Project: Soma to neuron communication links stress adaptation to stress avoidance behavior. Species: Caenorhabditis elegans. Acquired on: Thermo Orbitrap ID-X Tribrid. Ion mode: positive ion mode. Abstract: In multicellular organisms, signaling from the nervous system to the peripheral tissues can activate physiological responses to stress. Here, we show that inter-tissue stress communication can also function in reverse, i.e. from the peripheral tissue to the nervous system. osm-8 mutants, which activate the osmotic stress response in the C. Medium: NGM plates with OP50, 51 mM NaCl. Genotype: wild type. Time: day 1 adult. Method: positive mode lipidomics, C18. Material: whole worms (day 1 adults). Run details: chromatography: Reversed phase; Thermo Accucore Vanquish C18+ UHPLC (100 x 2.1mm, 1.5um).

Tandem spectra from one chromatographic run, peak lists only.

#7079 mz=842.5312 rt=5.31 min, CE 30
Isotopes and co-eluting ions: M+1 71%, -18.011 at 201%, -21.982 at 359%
70-100%: m/z 184.0732
0-10%: m/z 125.0001, 184.0522, 185.0771, 659.4650, 783.4763

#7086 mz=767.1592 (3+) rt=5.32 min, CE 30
70-100%: m/z 767.1634
30-70%: m/z 184.0730, 202.1072, 216.1227
10-30%: m/z 184.1708, 284.1861, 285.1817, 298.2040, 325.7248, 375.7650, 389.7945, 426.2747, 476.3196, 485.2869, 517.3658, 533.3318, 533.8381, 567.8625, 618.4103, 628.4195, 666.4283, 695.7874, 696.1207, 1001.1412, 1001.6426, 1152.7458
0-10%: m/z 208.0530, 245.1513, 284.6835, 286.1844, 334.7293, 367.2619, 378.4731, 568.3560, 1058.1527, 1283.0812

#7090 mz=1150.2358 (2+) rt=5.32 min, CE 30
70-100%: m/z 1150.2336
10-30%: m/z 166.1590, 184.1690, 216.1231, 285.1809
0-10%: m/z 202.1072, 284.1866, 298.2005, 302.1949, 308.3290, 367.2581, 385.2694, 485.2842, 499.2996, 650.4473, 668.4403, 759.4915, 759.9916, 768.4657, 800.5306, 850.5488, 868.5551, 901.5897, 925.4628, 958.6088, 999.1389, 999.6512, 1042.6876, 1043.6790, 1051.6250, 1334.8094, 1452.4294, 1718.0571, 1833.1793, 2002.2866, 2116.2891

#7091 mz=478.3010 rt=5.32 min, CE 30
70-100%: m/z 88.1119
0-10%: m/z 59.0604, 70.9117, 99.0436

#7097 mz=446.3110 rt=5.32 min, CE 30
70-100%: m/z 88.1122
30-70%: m/z 59.0603
10-30%: m/z 66.2182, 81.4562, 83.7577, 102.1276, 154.3130, 186.4366

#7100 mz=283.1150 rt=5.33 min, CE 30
70-100%: m/z 70.9011, 94.9366, 127.8357, 152.9295, 197.8694, 283.1138

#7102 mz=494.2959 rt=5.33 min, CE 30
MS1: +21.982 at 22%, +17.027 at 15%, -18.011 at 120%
70-100%: m/z 59.0602, 71.0890, 72.0804, 99.0436, 102.1276
30-70%: m/z 78.0036, 100.9484, 187.7850

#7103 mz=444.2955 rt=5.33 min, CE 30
70-100%: m/z 88.1118
30-70%: m/z 59.0605, 102.1285, 109.1012, 173.9166, 201.0657
10-30%: m/z 305.8918

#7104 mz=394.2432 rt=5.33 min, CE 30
70-100%: m/z 88.1121, 89.0593, 150.0266, 354.9315

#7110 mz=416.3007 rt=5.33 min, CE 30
70-100%: m/z 88.1122, 132.1015
10-30%: m/z 309.8013

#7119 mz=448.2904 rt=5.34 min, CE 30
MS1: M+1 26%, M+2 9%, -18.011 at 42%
70-100%: m/z 88.1119
30-70%: m/z 59.0602
10-30%: m/z 66.6255, 85.4936, 118.6140, 120.4145, 191.8246

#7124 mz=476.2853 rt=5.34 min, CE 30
70-100%: m/z 88.1119
30-70%: m/z 59.0601, 97.0646, 102.1281, 205.9967, 213.7810, 223.1509, 420.7691
10-30%: m/z 79.0790

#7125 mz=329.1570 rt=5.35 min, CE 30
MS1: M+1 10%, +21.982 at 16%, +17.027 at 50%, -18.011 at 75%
70-100%: m/z 329.1570
30-70%: m/z 53.1349, 54.2379, 57.5488, 66.0517, 98.4737, 106.5530, 197.0782, 200.7385

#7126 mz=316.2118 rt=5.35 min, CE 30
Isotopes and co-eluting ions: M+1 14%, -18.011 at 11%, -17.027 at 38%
70-100%: m/z 214.7861, 216.1223, 316.2145
30-70%: m/z 88.1122, 144.9243

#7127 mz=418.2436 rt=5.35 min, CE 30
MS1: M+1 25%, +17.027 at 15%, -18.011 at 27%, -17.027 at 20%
70-100%: m/z 88.1121
30-70%: m/z 62.7960, 65.3813, 93.7466, 95.8110, 123.0796, 178.3796, 185.2837, 233.3069, 330.5502, 397.9870

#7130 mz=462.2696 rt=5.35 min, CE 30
70-100%: m/z 88.1120
30-70%: m/z 55.0546, 68.9555, 97.0642, 102.1284, 162.0576, 247.0417, 311.6843

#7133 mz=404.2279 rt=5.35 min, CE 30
70-100%: m/z 88.1120
30-70%: m/z 97.0651
10-30%: m/z 50.5659, 52.1694, 64.5940, 79.5101, 96.6810, 100.4800, 107.2199, 126.4371, 137.5530, 138.7139, 144.3327, 179.4701, 243.3540

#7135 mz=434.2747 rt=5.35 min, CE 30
70-100%: m/z 88.1119
30-70%: m/z 74.0964, 115.0769, 140.8371, 260.3208

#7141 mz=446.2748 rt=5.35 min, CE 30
70-100%: m/z 88.1120
30-70%: m/z 102.1273
10-30%: m/z 54.9446, 59.9335

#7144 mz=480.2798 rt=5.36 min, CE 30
70-100%: m/z 88.1120
30-70%: m/z 89.1155
10-30%: m/z 67.9500, 86.0976, 106.1005

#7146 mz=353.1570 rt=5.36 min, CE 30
70-100%: m/z 353.1565
30-70%: m/z 160.9753, 183.8204, 265.1413
10-30%: m/z 65.8917

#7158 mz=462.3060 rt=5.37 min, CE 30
70-100%: m/z 88.1119
30-70%: m/z 53.0448, 57.9244, 59.0604, 62.0125, 97.0646, 99.0435, 115.0748, 119.0934

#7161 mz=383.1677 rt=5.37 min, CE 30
70-100%: m/z 123.1996

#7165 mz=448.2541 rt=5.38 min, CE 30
70-100%: m/z 88.1119
10-30%: m/z 137.8184, 250.3990

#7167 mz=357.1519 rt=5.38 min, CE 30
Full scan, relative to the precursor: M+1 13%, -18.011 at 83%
70-100%: m/z 115.0388, 209.0788
30-70%: m/z 51.0746, 59.0603, 66.9256, 118.9370, 277.0937

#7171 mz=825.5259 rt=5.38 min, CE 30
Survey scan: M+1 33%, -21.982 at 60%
70-100%: m/z 184.0731
10-30%: m/z 185.0766
0-10%: m/z 124.9998, 476.9747

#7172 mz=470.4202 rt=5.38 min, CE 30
70-100%: m/z 85.0285, 470.4226
30-70%: m/z 55.9368, 88.1116, 103.8883

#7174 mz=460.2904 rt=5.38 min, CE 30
70-100%: m/z 119.0861
30-70%: m/z 81.0700, 88.1122, 102.1278, 137.0584
10-30%: m/z 184.1352

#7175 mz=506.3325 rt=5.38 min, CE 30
70-100%: m/z 88.1119
30-70%: m/z 54.0738, 54.9219, 55.0083, 59.0603, 99.0428

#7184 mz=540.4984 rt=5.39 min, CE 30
70-100%: m/z 540.5016
30-70%: m/z 133.0860
10-30%: m/z 88.1122, 204.9263, 213.0973, 261.9939, 327.2003, 349.9507, 440.4078

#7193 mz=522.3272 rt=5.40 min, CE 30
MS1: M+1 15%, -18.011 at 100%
70-100%: m/z 88.1119
30-70%: m/z 74.2194, 91.5765, 102.1277

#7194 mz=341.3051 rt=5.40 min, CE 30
70-100%: m/z 341.3069
30-70%: m/z 209.0791
10-30%: m/z 203.8886

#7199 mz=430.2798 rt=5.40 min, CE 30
70-100%: m/z 88.1119
30-70%: m/z 111.8971, 291.9704, 358.1623

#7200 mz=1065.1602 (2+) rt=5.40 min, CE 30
70-100%: m/z 216.1228
30-70%: m/z 1065.1759
10-30%: m/z 166.1586, 202.1074, 217.1263, 285.1821, 298.2014, 485.2887, 499.3031, 581.3807, 958.5989, 1066.6678, 1833.1198
0-10%: m/z 284.1856, 325.7242, 367.2564, 391.7426, 392.2460, 467.3124, 500.3103, 533.3326, 568.3632, 574.3695, 674.9312, 699.3998, 715.9626, 768.4674, 782.4853, 816.5204, 817.0187, 857.5540, 858.0615, 982.6005, 1548.9559, 1549.9471, 1832.1235

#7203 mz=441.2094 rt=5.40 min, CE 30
70-100%: m/z 175.0465
30-70%: m/z 59.6587, 136.3183, 432.4961

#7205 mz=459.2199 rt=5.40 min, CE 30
70-100%: m/z 59.0603, 88.1121
30-70%: m/z 123.0419, 148.9210, 220.9872

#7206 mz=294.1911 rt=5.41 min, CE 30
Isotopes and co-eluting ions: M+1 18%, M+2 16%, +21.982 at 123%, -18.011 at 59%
70-100%: m/z 161.8245, 169.0673, 242.0621, 261.7400

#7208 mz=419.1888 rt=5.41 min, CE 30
70-100%: m/z 59.0603, 280.7265
30-70%: m/z 66.0748, 67.0139, 78.0307, 215.9478, 267.8717, 321.7029, 358.3900

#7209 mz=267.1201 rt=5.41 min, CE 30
70-100%: m/z 123.0807, 169.0867, 267.1212
30-70%: m/z 59.0197, 70.9169, 77.0771, 143.0269

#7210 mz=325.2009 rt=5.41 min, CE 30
70-100%: m/z 102.8939, 114.8789, 121.1010, 222.8324
